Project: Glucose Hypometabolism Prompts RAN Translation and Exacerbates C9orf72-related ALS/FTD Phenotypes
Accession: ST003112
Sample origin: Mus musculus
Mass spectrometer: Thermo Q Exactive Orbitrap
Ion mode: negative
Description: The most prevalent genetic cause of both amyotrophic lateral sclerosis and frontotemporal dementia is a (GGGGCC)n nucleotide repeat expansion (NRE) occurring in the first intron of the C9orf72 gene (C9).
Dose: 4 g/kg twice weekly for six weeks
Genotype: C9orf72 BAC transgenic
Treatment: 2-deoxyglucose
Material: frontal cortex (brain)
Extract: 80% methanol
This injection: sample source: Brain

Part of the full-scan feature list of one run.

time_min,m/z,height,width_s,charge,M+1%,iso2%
5.37,263.012,4.9e4,26,-,-,-
5.37,294.993,4.8e4,17,-,-,-
5.37,236.060,3.7e4,13,-,-,-
5.37,204.981,2.8e4,10,-,-,-
5.39,490.117,6.0e4,28,-,-,-
5.39,305.023,5.6e4,37,-,-,-
5.39,139.007,3.1e4,30,-,-,-
5.41,299.006,1.6e5,39,-,-,-
5.41,232.028,1.1e5,11,-,-,-
5.41,246.981,6.5e4,84,-,-,-
5.41,304.050,6.5e4,10,-,-,-
5.41,401.144,6.3e4,10,-,-,-
5.41,381.009,5.5e4,27,-,-,-
5.41,124.991,4.2e4,10,-,-,-
5.41,229.039,3.4e4,9,-,-,-
5.43,170.024,2.1e5,11,-,-,-
5.43,223.020,1.8e5,38,1,10,-
5.43,227.140,4.2e4,16,-,-,-
5.43,286.039,3.6e4,11,-,-,-
5.46,197.043,2.0e5,15,-,-,-
5.46,189.034,7.7e4,10,-,-,-
5.46,172.021,7.3e4,11,-,-,-
5.46,170.833,4.8e4,14,-,-,-
5.46,448.041,3.3e4,21,-,-,-
5.48,111.056,5.9e4,13,-,-,-
5.48,168.836,3.9e4,14,-,-,-
5.48,218.049,3.2e4,11,-,-,-
5.58,102.031,2.8e4,13,-,-,-
5.65,175.097,4.0e4,14,-,-,-
5.65,186.113,3.5e4,14,-,-,-
5.65,112.047,2.9e4,5,-,-,-
5.67,125.900,8.1e4,40,-,-,-
5.67,119.039,3.6e4,49,-,-,-
5.69,113.049,5.4e4,13,-,-,-
5.69,183.006,3.2e4,15,-,-,-
5.73,146.028,2.0e5,12,-,-,-
5.75,176.038,2.1e5,14,-,-,-
5.75,130.033,6.8e4,15,-,-,-
5.75,348.039,5.1e4,12,-,-,-
5.78,256.026,4.4e4,10,-,-,-
5.84,127.040,1.7e5,28,1,7,-
5.84,105.019,9.0e4,133,-,-,-
5.86,133.050,3.2e4,17,-,-,-
5.88,418.092,1.8e5,11,1,18,-
5.88,311.884,3.8e4,11,-,-,-
5.88,251.078,3.4e4,17,-,-,-
5.91,118.918,3.8e5,14,-,-,-
5.91,194.906,9.6e4,19,-,-,-
5.91,309.887,5.2e4,10,-,-,-
5.91,307.890,4.6e4,8,-,-,-
5.91,149.944,3.1e4,45,-,-,-
5.93,116.928,1.4e5,18,-,-,-
5.93,362.988,6.7e4,10,-,-,-
5.93,347.047,5.8e4,18,-,-,-
5.93,148.061,4.0e4,20,-,-,-
5.93,227.104,3.8e4,13,-,-,-
5.95,407.068,1.2e5,18,-,-,-
5.95,435.089,5.9e4,15,-,-,-
5.97,168.836,2.2e5,14,-,-,-
5.97,360.998,6.2e4,13,-,-,-
5.97,174.828,5.9e4,13,-,-,-
5.97,187.109,5.5e4,23,-,-,-
5.97,342.987,4.5e4,11,-,-,-
5.97,269.059,4.4e4,13,-,-,-
5.97,385.086,4.2e4,15,-,-,-
5.97,419.044,3.9e4,13,-,-,-
5.97,443.075,3.8e4,14,-,-,-
5.99,170.833,3.3e5,14,1,5,43
5.99,494.121,1.6e5,11,-,-,-
5.99,509.113,1.4e5,13,1,22,-
5.99,200.056,1.4e5,14,-,-,-
5.99,244.059,1.0e5,15,-,-,-
5.99,591.117,7.3e4,13,-,-,-
5.99,341.039,7.0e4,15,-,-,-
5.99,401.051,6.6e4,16,-,-,-
5.99,289.067,4.3e4,13,-,-,-
5.99,531.095,4.3e4,10,-,-,-
5.99,280.036,3.8e4,11,-,-,-
5.99,225.051,3.5e4,14,-,-,-
5.99,452.134,2.9e4,11,-,-,-
6.01,147.066,1.2e5,14,-,-,-
6.01,398.143,5.9e4,13,-,-,-
6.01,454.150,3.7e4,15,-,-,-
6.03,147.946,6.1e4,47,-,-,-
6.03,301.021,4.9e4,14,-,-,-
6.03,417.078,4.1e4,13,-,-,-
6.03,483.055,3.4e4,18,-,-,-
6.03,525.087,3.0e4,10,-,-,-
6.03,387.121,2.9e4,9,-,-,-
6.03,667.103,2.9e4,11,-,-,-
6.05,203.997,1.4e5,14,-,-,-
6.05,243.161,5.2e4,15,-,-,-
6.05,180.033,4.2e4,13,-,-,-
6.05,135.066,4.2e4,18,-,-,-
6.05,343.095,3.6e4,13,-,-,-
6.05,242.966,3.4e4,15,-,-,-
6.07,519.103,7.2e4,10,1,23,-
6.07,429.050,3.6e4,20,-,-,-
6.07,119.030,3.4e4,13,-,-,-
6.10,378.061,2.1e5,10,1,14,-
6.10,195.087,1.0e5,13,-,-,-
6.12,125.900,6.9e4,14,-,-,-
6.12,305.099,3.8e4,15,-,-,-
6.12,132.868,3.1e4,25,-,-,-
6.14,267.048,4.2e5,15,1,8,8
6.14,191.073,1.3e5,9,-,-,-
6.14,327.069,7.7e4,14,-,-,-
6.14,401.082,7.0e4,11,-,-,-
6.14,245.077,5.7e4,14,-,-,-
6.14,483.086,5.2e4,9,-,-,-
6.14,225.010,3.7e4,14,-,-,-
6.14,190.077,3.0e4,9,-,-,-
6.14,169.050,2.9e4,71,-,-,-
6.16,135.025,6.4e4,5,-,-,-
6.16,332.128,4.5e4,15,-,-,-
6.16,397.056,2.9e4,10,-,-,-
6.18,119.039,3.9e4,38,-,-,-
6.20,330.043,2.1e5,12,-,-,-
6.20,303.024,2.1e5,16,1,9,45
6.20,152.986,1.2e5,12,-,-,-
6.20,397.036,4.6e4,19,-,-,-
6.20,231.084,3.5e4,12,-,-,-
6.20,145.025,3.5e4,14,-,-,-
6.20,402.128,3.1e4,7,-,-,-
6.22,220.009,1.1e5,12,-,-,-
6.22,403.086,4.8e4,11,-,-,-
6.22,177.023,2.9e4,9,-,-,-
6.22,126.953,2.8e4,14,-,-,-
6.24,138.056,5.8e4,16,-,-,-
6.24,135.040,4.2e4,9,-,-,-
6.24,238.108,3.6e4,25,-,-,-
6.24,194.987,3.2e4,16,-,-,-
6.26,217.119,1.4e5,17,-,-,-
6.26,376.059,4.9e4,14,-,-,-
6.26,195.052,3.9e4,15,-,-,-
6.26,92.025,3.8e4,15,-,-,-
6.26,135.248,3.7e4,6,-,-,-
6.26,445.055,3.6e4,11,-,-,-
6.26,134.817,3.5e4,14,-,-,-
6.26,202.053,3.4e4,6,-,-,-
6.26,294.048,3.4e4,15,-,-,-
6.26,316.982,2.8e4,7,-,-,-
6.28,271.070,2.5e5,11,1,10,-
6.28,309.025,1.7e5,14,-,-,-
6.28,294.993,1.4e5,14,-,-,-
6.28,369.038,9.7e4,12,-,-,-
6.28,192.990,9.2e4,19,-,-,-
6.28,451.072,8.6e4,11,-,-,-
6.28,533.075,7.0e4,14,-,-,-
6.30,148.906,9.1e4,6,-,-,-
6.30,346.119,6.1e4,15,-,-,-
6.30,391.030,5.8e4,15,-,-,-
6.30,251.003,5.1e4,11,-,-,-
6.30,207.087,4.5e4,10,-,-,-
6.30,527.058,3.8e4,10,-,-,-
6.30,293.997,3.5e4,14,-,-,-
6.30,221.093,3.3e4,10,-,-,-
6.32,191.082,3.0e5,11,1,10,-
6.32,171.008,2.7e5,15,1,7,34
6.32,134.991,1.2e5,6,-,-,-
6.32,451.041,1.0e5,15,1,16,-
6.32,212.002,8.9e4,12,-,-,-
6.32,233.008,3.5e4,20,-,-,-
6.32,141.056,2.9e4,104,-,-,-
6.32,609.091,2.8e4,11,-,-,-
6.32,239.016,2.7e4,19,-,-,-
6.34,375.054,4.0e5,15,-,-,-
6.34,114.056,1.5e5,15,-,-,-
6.34,135.073,1.3e5,5,-,-,-
6.34,457.058,7.4e4,17,-,-,-
6.34,239.140,4.7e4,154,-,-,-
6.34,366.050,4.5e4,10,-,-,-
6.34,609.062,3.5e4,15,-,-,-
6.34,96.987,2.9e4,13,-,-,-
6.34,436.103,2.8e4,10,-,-,-
6.36,309.048,7.4e4,14,-,-,-
6.36,411.161,7.0e4,9,-,-,-
6.36,384.060,5.0e4,10,-,-,-
6.36,533.044,3.8e4,19,-,-,-
6.36,119.030,3.3e4,11,-,-,-
6.39,146.908,3.6e5,22,-,-,-
6.39,299.037,2.4e5,21,1,10,-
6.39,375.023,7.1e4,21,-,-,-
6.39,183.006,5.9e4,10,-,-,-
6.39,155.874,5.8e4,8,-,-,-
6.39,180.879,4.2e4,6,-,-,-
6.39,198.954,3.3e4,13,-,-,-
6.39,134.895,3.3e4,10,-,-,-
6.39,242.961,3.1e4,8,-,-,-
6.39,311.099,2.7e4,9,-,-,-
6.41,172.958,2.3e5,44,-,-,-
6.41,98.967,1.9e5,11,-,-,-
6.41,148.906,1.7e5,15,-,-,-
6.41,157.013,6.9e4,15,-,-,-
6.41,315.011,3.3e4,20,-,-,-
6.41,276.931,3.2e4,30,-,-,-
6.41,173.957,2.9e4,40,-,-,-
6.41,335.143,2.8e4,11,-,-,-
6.43,178.880,8.7e4,9,-,-,-
6.43,232.979,6.8e4,41,-,-,-
